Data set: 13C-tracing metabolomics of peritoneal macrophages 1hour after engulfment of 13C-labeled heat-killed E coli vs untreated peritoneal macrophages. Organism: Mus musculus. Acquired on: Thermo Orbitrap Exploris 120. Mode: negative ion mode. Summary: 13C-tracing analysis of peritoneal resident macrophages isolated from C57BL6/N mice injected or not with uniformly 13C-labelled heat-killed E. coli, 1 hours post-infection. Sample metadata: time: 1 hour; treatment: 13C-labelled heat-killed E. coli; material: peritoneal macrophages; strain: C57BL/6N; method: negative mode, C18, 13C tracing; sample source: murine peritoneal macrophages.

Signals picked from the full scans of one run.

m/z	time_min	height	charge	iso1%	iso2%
189.040	3.33	8.8e4	-	-	-
132.923	3.33	1.1e5	-	-	-
738.507	3.33	1.1e5	-	-	-
505.375	3.33	9.8e4	-	-	-
501.398	3.33	9.5e4	-	-	-
127.076	3.34	1.0e5	-	-	-
255.197	3.34	1.4e5	-	-	-
255.124	3.34	9.3e4	-	-	-
285.134	3.34	9.0e4	-	-	-
276.058	3.35	1.2e5	-	-	-
445.336	3.35	8.0e4	-	-	-
227.129	3.35	1.2e5	-	-	-
365.280	3.35	1.2e5	-	-	-
317.161	3.35	9.8e4	-	-	-
762.585	3.36	1.8e5	-	-	-
365.250	3.36	1.4e5	-	-	-
793.536	3.36	1.3e5	-	-	-
833.610	3.36	1.2e5	-	-	-
453.271	3.36	1.1e5	-	-	-
271.228	3.36	1.1e5	-	-	-
295.137	3.36	1.0e5	-	-	-
213.113	3.36	1.0e5	-	-	-
697.594	3.36	9.5e4	-	-	-
450.297	3.36	8.3e4	-	-	-
787.532	3.36	1.1e5	-	-	-
453.395	3.36	9.5e4	-	-	-
820.498	3.36	9.0e4	-	-	-
343.267	3.36	8.3e4	-	-	-
160.937	3.37	2.7e5	-	-	-
389.331	3.37	1.3e5	-	-	-
279.100	3.37	1.1e5	-	-	-
295.264	3.37	3.7e5	-	-	-
459.327	3.37	2.3e5	1	33	-
285.083	3.37	1.4e5	-	-	-
306.197	3.37	1.2e5	-	-	-
135.042	3.37	1.2e5	-	-	-
116.918	3.37	8.4e4	-	-	-
351.122	3.37	8.9e4	-	-	-
513.366	3.38	2.6e5	-	-	-
136.893	3.38	1.3e5	-	-	-
512.290	3.38	9.5e4	-	-	-
409.163	3.38	8.9e4	-	-	-
561.438	3.38	8.6e4	-	-	-
309.111	3.38	9.9e4	-	-	-
345.168	3.38	8.4e4	-	-	-
98.025	3.38	8.0e4	-	-	-
389.326	3.39	2.9e5	-	-	-
294.183	3.39	1.1e5	-	-	-
455.206	3.39	8.1e4	-	-	-
126.965	3.39	9.9e5	-	-	-
702.597	3.39	6.2e5	-	-	-
474.388	3.39	2.4e5	-	-	-
821.566	3.39	1.3e5	-	-	-
849.597	3.39	1.2e5	-	-	-
672.498	3.39	1.1e5	-	-	-
75.284	3.39	8.7e4	-	-	-
837.547	3.39	8.6e4	-	-	-
730.539	3.39	8.6e4	-	-	-
332.676	3.40	1.0e5	-	-	-
791.563	3.40	1.0e5	-	-	-
125.061	3.40	9.2e4	-	-	-
397.163	3.40	8.8e4	-	-	-
403.138	3.40	8.0e4	-	-	-
451.210	3.40	8.0e4	-	-	-
116.938	3.40	1.1e5	-	-	-
315.181	3.40	9.0e4	-	-	-
451.325	3.40	8.3e4	-	-	-
411.348	3.40	7.9e4	-	-	-
180.034	3.41	6.0e5	-	-	-
307.195	3.41	1.6e5	-	-	-
366.217	3.41	9.6e4	-	-	-
234.064	3.41	9.5e4	-	-	-
515.282	3.41	9.1e4	-	-	-
649.519	3.41	8.8e4	-	-	-
739.535	3.41	8.6e4	-	-	-
118.933	3.41	8.1e5	-	-	-
116.926	3.41	6.2e5	-	-	-
160.937	3.41	2.7e5	-	-	-
470.261	3.41	1.7e5	-	-	-
97.328	3.41	1.3e5	-	-	-
337.206	3.41	1.2e5	-	-	-
328.184	3.41	1.1e5	-	-	-
173.118	3.41	1.0e5	-	-	-
241.145	3.41	9.9e4	-	-	-
331.176	3.41	8.4e4	-	-	-
164.021	3.41	8.0e4	-	-	-
341.206	3.41	1.6e5	-	-	-
214.859	3.41	1.1e5	-	-	-
295.095	3.42	1.2e5	-	-	-
796.545	3.42	1.1e5	-	-	-
145.087	3.42	9.4e4	-	-	-
381.168	3.42	9.1e4	-	-	-
514.359	3.43	1.6e5	-	-	-
365.249	3.43	1.2e5	-	-	-
136.965	3.43	1.0e5	-	-	-
551.363	3.43	9.8e4	-	-	-
321.211	3.43	1.4e5	-	-	-
365.137	3.43	9.4e4	-	-	-
313.239	3.43	9.2e4	-	-	-
780.569	3.44	9.0e4	-	-	-
